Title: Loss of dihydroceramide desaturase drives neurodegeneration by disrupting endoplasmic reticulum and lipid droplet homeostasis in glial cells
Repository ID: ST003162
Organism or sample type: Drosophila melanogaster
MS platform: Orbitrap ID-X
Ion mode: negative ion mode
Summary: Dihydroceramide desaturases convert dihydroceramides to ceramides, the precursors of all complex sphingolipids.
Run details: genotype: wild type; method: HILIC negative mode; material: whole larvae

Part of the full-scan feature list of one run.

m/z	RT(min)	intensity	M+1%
76.970	0.76	1.7e5	-
462.257	0.76	1.5e5	56
112.052	0.76	9.7e4	-
155.002	0.76	9.4e4	-
115.076	0.76	6.8e4	10
97.041	0.76	6.0e4	-
555.336	0.76	5.7e4	-
119.025	0.76	5.3e4	-
157.052	0.76	5.0e4	-
130.931	0.76	4.0e4	-
121.041	0.76	3.6e4	-
110.940	0.76	3.6e4	-
611.398	0.76	3.5e4	38
116.025	0.76	3.0e4	-
141.021	0.76	2.9e4	-
107.025	0.76	2.5e4	-
237.125	0.76	2.5e4	-
460.242	0.76	2.1e4	61
609.383	0.76	2.0e4	-
82.030	0.76	1.8e4	-
85.030	0.76	1.6e4	-
112.004	0.76	1.6e4	-
123.902	0.76	1.5e4	-
159.031	0.76	1.5e4	-
164.072	0.76	1.5e4	-
124.040	0.76	1.3e4	-
134.061	0.76	1.3e4	-
137.036	0.76	1.2e4	-
527.306	0.77	7.4e4	32
89.024	0.77	4.2e4	-
583.367	0.77	3.1e4	-
138.031	0.77	3.0e4	-
92.026	0.77	2.5e4	-
88.004	0.77	2.4e4	-
129.031	0.77	2.0e4	-
171.068	0.77	1.8e4	-
185.082	0.77	1.3e4	-
105.046	0.77	1.3e4	-
442.241	0.78	1.3e4	-
771.519	0.78	1.2e5	49
248.080	0.78	9.2e4	37
691.457	0.78	8.4e4	43
351.221	0.78	7.0e4	23
321.210	0.78	6.4e4	-
421.227	0.78	3.0e4	-
395.247	0.78	2.8e4	-
556.340	0.78	2.1e4	-
367.216	0.78	2.0e4	-
96.985	0.78	1.3e4	-
94.013	0.78	1.2e4	-
717.472	0.79	2.0e5	47
747.518	0.79	1.3e5	43
327.290	0.79	9.9e4	17
297.153	0.79	9.7e4	18
309.174	0.79	9.0e4	-
337.205	0.79	8.6e4	16
473.283	0.79	7.1e4	30
769.504	0.79	6.2e4	41
773.534	0.79	4.9e4	55
323.189	0.79	4.5e4	-
374.270	0.79	3.9e4	-
300.939	0.79	3.1e4	-
741.472	0.79	2.8e4	-
280.953	0.79	2.7e4	-
435.958	0.79	2.4e4	-
295.175	0.79	2.1e4	-
653.302	0.79	1.2e4	-
832.506	0.80	1.4e5	-
251.133	0.80	1.0e5	-
112.986	0.80	4.9e4	-
392.761	0.80	4.4e4	-
239.067	0.80	4.0e4	-
388.249	0.80	2.0e4	-
101.061	0.80	1.8e4	-
212.979	0.80	1.6e4	-
411.384	0.80	1.4e4	-
91.030	0.81	6.6e4	-
129.092	0.81	4.6e4	-
96.978	0.81	4.3e4	-
98.025	0.81	3.9e4	-
321.220	0.81	3.9e4	-
732.482	0.81	2.8e4	-
312.218	0.81	2.6e4	-
76.970	0.81	1.5e5	-
806.491	0.82	1.8e5	-
236.105	0.82	1.5e5	-
221.155	0.82	1.5e5	-
337.311	0.82	1.3e5	-
782.499	0.82	4.8e4	75
747.520	0.83	1.1e5	-
780.478	0.83	9.7e4	-
862.555	0.83	7.0e4	-
857.522	0.83	2.0e5	-
297.280	0.83	4.6e4	-
239.129	0.84	1.6e5	-
829.488	0.84	1.2e5	-
294.179	0.85	1.9e5	-
779.474	0.85	1.9e5	-
297.243	0.85	1.8e5	-
311.296	0.85	1.7e5	-
